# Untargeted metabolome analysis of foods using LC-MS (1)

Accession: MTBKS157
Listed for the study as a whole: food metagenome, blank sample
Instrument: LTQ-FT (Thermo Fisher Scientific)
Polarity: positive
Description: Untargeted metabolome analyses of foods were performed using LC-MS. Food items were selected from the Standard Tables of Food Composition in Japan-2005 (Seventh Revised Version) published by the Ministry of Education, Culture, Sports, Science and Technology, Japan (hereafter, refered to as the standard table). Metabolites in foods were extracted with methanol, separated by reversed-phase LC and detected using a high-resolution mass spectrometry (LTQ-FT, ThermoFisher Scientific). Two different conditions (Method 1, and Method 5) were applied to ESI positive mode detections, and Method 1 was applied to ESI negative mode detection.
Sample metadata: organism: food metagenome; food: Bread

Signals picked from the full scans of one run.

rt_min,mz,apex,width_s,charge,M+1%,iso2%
13.19,280.139,1.0e5,22,-,-,-
13.19,1013.316,6.5e4,18,1,47,-
13.19,1097.338,5.2e4,13,-,-,-
13.19,991.338,3.5e4,18,-,-,-
13.19,647.200,2.9e4,13,-,-,-
13.26,460.202,1.1e5,16,-,-,-
13.26,912.284,2.5e4,16,-,-,-
13.26,391.283,1.7e4,62,-,-,-
13.33,402.161,1.0e5,24,-,-,-
13.33,367.123,7.7e4,15,-,-,-
13.33,511.165,3.9e4,18,-,-,-
13.38,562.949,1.0e5,17,-,-,-
13.38,612.646,1.0e5,20,-,-,-
13.38,967.409,9.4e4,17,-,-,-
13.38,517.716,8.5e4,20,-,-,-
13.38,733.239,7.6e4,17,-,-,-
13.38,516.972,6.9e4,17,-,-,-
13.38,483.072,5.9e4,16,-,-,-
13.38,773.226,5.8e4,20,-,-,-
13.38,563.832,5.6e4,17,-,-,-
13.38,259.079,5.6e4,12,-,-,-
13.43,964.821,1.1e5,17,-,-,-
13.43,962.241,1.0e5,24,-,-,-
13.43,559.307,1.0e5,9,-,-,-
13.43,858.315,9.9e4,30,-,-,-
13.43,562.069,9.8e4,12,-,-,-
13.43,750.198,9.7e4,17,-,-,-
13.43,519.208,9.3e4,12,-,-,-
13.43,610.565,8.2e4,16,-,-,-
13.43,388.182,7.5e4,9,-,-,-
13.43,751.248,5.8e4,20,-,-,-
13.43,717.244,4.8e4,16,-,-,-
13.43,613.691,3.8e4,24,-,-,-
13.48,661.219,2.8e4,21,-,-,-
13.53,597.201,3.5e4,15,-,-,-
13.59,289.089,5.8e4,80,-,-,-
13.59,573.199,3.5e4,41,-,-,-
13.59,385.183,2.8e4,17,-,-,-
13.59,347.094,1.6e4,25,-,-,-
13.74,338.143,1.5e4,18,-,-,-
13.74,411.147,1.4e4,99,-,-,-
13.74,374.107,1.3e4,20,-,-,-
13.74,171.076,1.3e4,20,-,-,-
13.74,271.188,1.0e4,157,-,-,-
13.74,441.132,8.0e3,30,-,-,-
13.81,363.126,5.8e4,38,1,13,-
13.81,472.165,5.2e4,17,-,-,-
13.81,366.108,4.1e4,135,-,-,-
13.81,576.096,4.0e4,17,-,-,-
13.81,277.089,2.3e4,75,-,-,-
13.81,368.003,1.7e4,22,-,-,-
13.81,685.244,1.4e4,46,-,-,-
13.95,474.217,4.3e4,13,-,-,-
14.00,636.270,1.7e4,13,-,-,-
14.00,340.197,1.2e4,13,-,-,-
14.05,455.115,3.2e4,51,-,-,-
14.16,851.261,3.8e4,113,1,38,-
14.16,433.133,1.9e4,44,-,-,-
14.16,543.129,1.4e4,116,-,-,-
14.16,521.109,7.9e3,35,-,-,-
14.22,360.149,6.6e4,316,-,-,-
14.22,413.265,1.6e4,257,-,-,-
14.28,272.160,1.6e4,19,-,-,-
14.28,423.064,1.5e4,75,-,-,-
14.28,852.266,1.2e4,84,-,-,-
14.28,1031.325,1.2e4,93,-,-,-
14.28,249.206,9.6e3,163,-,-,-
14.28,585.115,9.4e3,70,-,-,-
14.42,474.217,3.6e4,27,-,-,-
14.42,798.321,1.2e4,23,-,-,-
14.48,636.269,2.3e4,23,1,15,-
14.48,846.305,9.4e3,130,-,-,-
14.48,612.643,8.9e3,96,-,-,-
14.54,765.181,8.8e3,110,-,-,-
14.60,750.200,8.4e3,44,-,-,-
14.72,407.115,2.3e4,46,-,-,-
14.72,423.147,1.8e4,57,-,-,-
14.78,557.168,2.4e4,53,1,29,-
14.89,215.052,6.4e4,56,-,-,-
14.89,395.117,8.4e3,56,-,-,-
14.96,522.202,3.1e4,195,1,23,-
14.96,579.150,9.7e3,50,-,-,-
15.07,562.950,9.0e3,136,-,-,-
15.07,361.153,9.0e3,286,-,-,-
15.12,385.091,1.4e4,158,-,-,-
15.12,244.079,8.9e3,295,-,-,-
15.12,547.144,8.4e3,155,-,-,-
15.18,414.045,4.1e4,17,-,-,-
15.18,576.098,1.8e4,17,-,-,-
15.18,685.235,1.3e4,24,-,-,-
15.18,614.738,8.9e3,202,-,-,-
15.24,991.332,5.0e4,79,1,43,15
15.24,1013.314,3.0e4,103,1,46,21
15.36,1008.357,1.0e4,75,-,-,-
15.54,973.317,1.1e4,110,-,-,-
15.84,1175.370,1.1e4,117,-,-,-
15.90,1153.386,2.0e4,96,1,43,20
16.39,414.044,3.1e4,26,-,-,-
16.39,352.008,2.0e4,61,-,-,-
16.39,576.097,1.4e4,29,-,-,-
16.39,685.240,1.1e4,172,-,-,-
16.39,514.061,9.0e3,42,-,-,-
16.43,289.089,9.3e4,101,-,-,-
16.62,290.092,1.1e4,94,-,-,-
16.75,441.079,1.3e4,69,-,-,-
16.79,284.133,1.0e4,102,-,-,-
16.85,353.016,1.0e4,86,-,-,-
16.97,613.826,8.4e3,41,-,-,-
17.22,684.254,2.6e4,122,-,-,-
17.28,689.209,1.0e5,44,1,28,7
17.47,414.045,3.4e4,21,1,16,-
17.47,576.098,1.8e4,21,-,-,-
17.93,203.052,3.6e4,300,-,-,-
18.12,172.169,8.8e3,191,-,-,-
18.17,685.239,1.3e4,98,-,-,-
18.23,383.115,1.7e4,79,-,-,-
18.23,505.175,8.1e3,90,-,-,-
18.28,667.227,3.2e4,330,-,-,-
18.28,407.115,2.9e4,31,1,17,-
18.34,198.097,8.9e3,68,-,-,-
18.45,707.219,6.6e4,86,1,29,-
18.50,1031.326,8.4e3,83,-,-,-
18.54,545.168,1.5e4,75,1,29,-
18.54,847.297,8.3e3,82,-,-,-
18.72,511.163,5.5e4,13,-,-,-
18.72,731.220,4.5e4,17,-,-,-
18.72,573.200,3.8e4,24,-,-,-
18.72,402.161,3.5e4,14,-,-,-
18.72,569.168,3.1e4,24,-,-,-
18.77,857.312,1.1e5,9,-,-,-
18.77,446.151,8.8e4,13,-,-,-
18.77,289.091,8.5e4,13,-,-,-
18.77,564.212,8.3e4,13,-,-,-
18.77,709.237,8.2e4,14,-,-,-
18.77,811.269,6.8e4,13,-,-,-
18.77,691.227,6.7e4,13,-,-,-
18.77,991.340,5.6e4,17,-,-,-
18.77,487.164,5.4e4,17,-,-,-
18.77,843.094,5.1e4,30,-,-,-
18.77,829.280,4.8e4,99,-,-,-
18.77,614.739,4.5e4,23,-,-,-
18.77,964.821,4.1e4,34,-,-,-
18.77,962.242,4.1e4,30,-,-,-
18.77,612.643,4.0e4,27,-,-,-
18.77,247.057,3.1e4,13,-,-,-
18.77,204.086,3.0e4,36,-,-,-
18.77,460.366,2.9e4,20,-,-,-
18.77,516.970,2.8e4,30,-,-,-
18.77,519.208,2.8e4,27,-,-,-
18.77,561.192,2.6e4,30,-,-,-
18.77,839.164,2.5e4,41,-,-,-
18.77,563.833,2.0e4,30,-,-,-
18.77,347.094,9.8e3,20,-,-,-
18.82,699.231,6.1e4,10,-,-,-
18.82,272.110,5.8e4,24,-,-,-
18.82,562.071,2.7e4,27,-,-,-
18.82,1120.612,2.4e4,21,-,-,-
18.82,668.232,1.3e4,88,-,-,-
18.82,145.050,8.4e3,17,-,-,-
18.88,294.154,7.0e4,21,-,-,-
18.88,329.084,5.9e4,15,-,-,-
18.88,750.201,3.9e4,27,-,-,-
18.88,560.756,1.1e4,37,-,-,-
18.94,314.091,2.1e4,15,-,-,-
18.94,325.210,8.0e3,320,-,-,-
18.99,476.197,1.0e5,12,-,-,-
18.99,307.101,6.8e4,18,-,-,-
18.99,560.317,2.0e4,38,-,-,-
18.99,1120.596,1.7e4,25,-,-,-
18.99,518.837,1.2e4,22,-,-,-
19.03,772.271,1.1e5,14,1,31,-
19.03,898.306,3.6e4,17,-,-,-
19.03,967.426,3.2e4,31,-,-,-
19.03,658.380,2.9e4,14,-,-,-
19.03,935.326,2.5e4,10,-,-,-
19.03,747.082,2.2e4,34,-,-,-
19.03,610.565,2.0e4,30,-,-,-
19.03,1124.107,1.8e4,25,-,-,-
19.03,524.193,1.6e4,14,-,-,-
19.07,552.228,7.3e4,11,-,-,-
19.07,385.182,4.2e4,26,-,-,-
19.07,374.202,3.5e4,8,-,-,-
19.07,700.235,1.9e4,17,-,-,-
19.07,340.196,1.2e4,21,-,-,-
19.07,483.723,1.2e4,18,-,-,-
19.11,713.269,3.9e4,9,-,-,-
19.11,474.217,3.5e4,14,-,-,-
19.16,735.251,9.2e4,16,1,65,-
19.16,241.154,4.2e4,40,-,-,-
19.23,851.260,1.2e4,22,-,-,-
19.30,522.201,2.9e4,26,-,-,-
19.37,365.105,8.4e4,26,1,14,-
19.37,527.157,4.8e4,26,-,-,-
19.37,707.220,4.4e4,22,1,27,-
19.37,443.188,1.8e4,15,-,-,-
19.37,684.254,1.6e4,22,-,-,-
19.37,991.334,1.3e4,26,1,57,-
19.43,203.052,1.2e4,19,-,-,-
19.43,361.152,8.1e3,26,-,-,-
19.48,648.195,4.6e4,14,-,-,-
